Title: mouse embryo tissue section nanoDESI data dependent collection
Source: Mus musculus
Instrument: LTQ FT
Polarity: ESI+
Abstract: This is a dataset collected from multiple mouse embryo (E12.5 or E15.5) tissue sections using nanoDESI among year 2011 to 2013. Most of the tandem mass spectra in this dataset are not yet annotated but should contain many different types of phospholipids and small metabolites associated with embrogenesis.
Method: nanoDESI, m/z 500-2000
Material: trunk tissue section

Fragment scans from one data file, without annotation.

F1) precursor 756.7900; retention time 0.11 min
573.5007 12
696.4774 30
697.3974 100
698.4215 3

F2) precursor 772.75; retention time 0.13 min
589.2441 3
711.4668 3
712.4783 33
713.4016 100
714.3978 11
729.4393 4

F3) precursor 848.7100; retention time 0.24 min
665.3777 7
787.4180 45
788.4476 44
789.4072 100

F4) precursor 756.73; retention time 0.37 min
573.4650 12
696.4584 28
697.3964 100

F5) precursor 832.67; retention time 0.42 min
648.5567 4
649.5322 19
771.4256 8
772.4323 33
773.4449 100
774.5426 6

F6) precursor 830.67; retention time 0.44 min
500.3220 5
585.3707 4
613.3324 7
629.4275 4
646.5194 7
647.5157 20
672.3917 5
688.4081 6
769.4427 21
770.4230 64
771.4141 100
772.4185 5
784.5765 3

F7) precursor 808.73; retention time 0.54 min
624.5439 5
625.5317 20
747.5291 5
748.5248 45
749.4508 100

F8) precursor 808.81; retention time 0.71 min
624.5414 4
625.5256 18
626.6167 4
747.4658 3
748.4293 38
749.4296 100
750.4371 15

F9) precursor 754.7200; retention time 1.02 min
571.4557 15
694.3354 10
695.3554 100

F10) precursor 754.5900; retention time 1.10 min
571.4094 17
694.4000 18
695.3849 100

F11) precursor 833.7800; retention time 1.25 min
649.5173 13
650.5565 7
772.8193 8
773.4545 100
774.4479 39
775.4327 9

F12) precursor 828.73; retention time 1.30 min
544.2827 6
645.4711 19
646.4401 6
754.5100 6
767.5366 21
768.4973 53
769.3754 100
770.4427 29
785.4191 4

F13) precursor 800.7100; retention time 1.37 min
616.4495 3
725.4132 5
726.5538 4
739.4764 10
740.4148 100
741.4360 67
742.5502 12
757.5753 3

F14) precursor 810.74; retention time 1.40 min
528.3688 4
625.6238 7
626.5383 12
627.6238 16
749.5101 67
750.4901 100
751.4451 85
767.5491 7

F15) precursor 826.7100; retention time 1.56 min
522.3883 3
544.3369 8
642.4116 3
643.4940 5
765.5698 100
766.5434 79
767.4156 89
768.4619 9
783.4831 7

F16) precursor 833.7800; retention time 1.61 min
649.5278 10
650.5339 4
756.5252 12
757.6034 4
758.5008 3
772.4965 14
773.4855 100
774.4761 35
775.4704 4

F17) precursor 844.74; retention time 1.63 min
540.2507 8
560.2126 25
561.2528 6
661.4156 3
725.5295 3
757.4458 9
768.5160 4
769.5991 12
770.4646 19
783.4798 44
784.4995 33
785.4465 100
786.5279 16
801.3983 8
802.5119 3

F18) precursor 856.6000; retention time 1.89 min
524.4263 5
570.3107 4
572.3680 22
573.3630 5
673.5660 8
769.5858 17
781.6165 9
782.5774 28
795.4229 49
796.5204 46
797.4631 100
798.5667 32

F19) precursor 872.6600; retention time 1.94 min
588.3210 16
756.6356 4
785.5612 69
797.6398 9
798.4973 20
810.6252 6
811.5425 36
812.4581 49
813.4979 100
814.5846 6

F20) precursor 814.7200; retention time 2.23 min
465.3401 7
528.2402 7
529.3485 10
698.4163 3
754.4666 12
755.4962 28
756.5079 100
757.5730 70
770.4803 6
771.4484 11
772.4766 9

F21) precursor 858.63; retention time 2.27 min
572.3807 8
573.4139 3
673.6438 4
674.5837 3
675.6077 9
741.6252 4
769.6059 8
770.6171 6
781.6686 3
782.5502 63
783.6121 36
784.6722 23
797.4832 71
798.5106 100
799.5053 86
800.5555 30
806.6434 4

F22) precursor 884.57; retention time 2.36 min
365.3636 4
517.3124 10
524.5455 5
526.1738 22
598.3803 38
599.4558 15
600.6235 20
722.7166 58
748.0909 5
751.4546 5
756.6618 32
765.6364 4
766.8568 10
795.7278 14
796.5485 100
797.7131 36
798.6364 4
809.6014 40
823.3910 81
824.5068 81
825.4937 82
826.6387 33

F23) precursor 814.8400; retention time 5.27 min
529.3185 5
697.3956 3
754.0269 4
754.6224 9
755.4641 19
756.4852 100
757.5861 19
770.5176 4
771.4220 6

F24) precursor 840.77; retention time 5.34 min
556.4092 12
557.4560 3
723.4085 4
780.5485 15
781.5554 24
782.5233 100
783.5364 27
797.5106 4

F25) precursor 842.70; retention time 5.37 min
491.3663 3
556.4375 9
557.4083 18
558.3018 6
560.3168 4
585.4415 4
725.5685 6
726.5270 3
768.5846 4
782.5016 70
783.5329 100
784.5416 73
785.5844 58
791.5960 3
798.4871 7
799.1615 3
799.7368 7

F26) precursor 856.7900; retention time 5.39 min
524.2991 4
570.2963 4
571.3385 11
572.3663 38
573.3594 8
574.4641 4
673.5385 7
768.5004 11
769.4799 100
770.6237 10
782.5817 7
795.3302 7
796.3981 38
797.4463 63
798.4031 14
812.6211 4
813.6803 4

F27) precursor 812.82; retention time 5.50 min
349.2964 9
443.3300 8
463.2264 30
464.2436 6
480.3611 4
506.4283 8
508.2237 25
509.3729 4
528.2505 95
529.4115 22
530.4824 3
556.3895 15
628.4760 8
629.5968 7
751.5759 10
752.4987 100
753.5089 40
754.5230 55
755.4845 22
768.4948 8
769.5013 34
770.4904 14

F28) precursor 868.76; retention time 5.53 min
582.0542 6
583.2954 39
584.3120 20
585.2311 37
586.2728 10
611.4025 6
755.6763 6
756.3906 69
757.4548 14
758.0428 7
780.7725 5
781.5892 18
808.5430 38
809.6308 87
810.5126 94
811.6467 100
824.5064 15
825.5955 25
839.4120 6
849.5927 5
850.5952 6

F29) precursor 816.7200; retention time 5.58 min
465.3533 8
755.5409 8
756.5719 88
757.5159 100
758.4894 27
772.3612 5
773.4235 6

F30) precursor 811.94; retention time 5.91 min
463.3332 8
506.4044 6
508.4850 3
528.2139 25
627.4705 12
750.4025 3
751.3912 100
752.4565 16
753.5702 5
767.5101 9
768.4958 3
769.5104 8
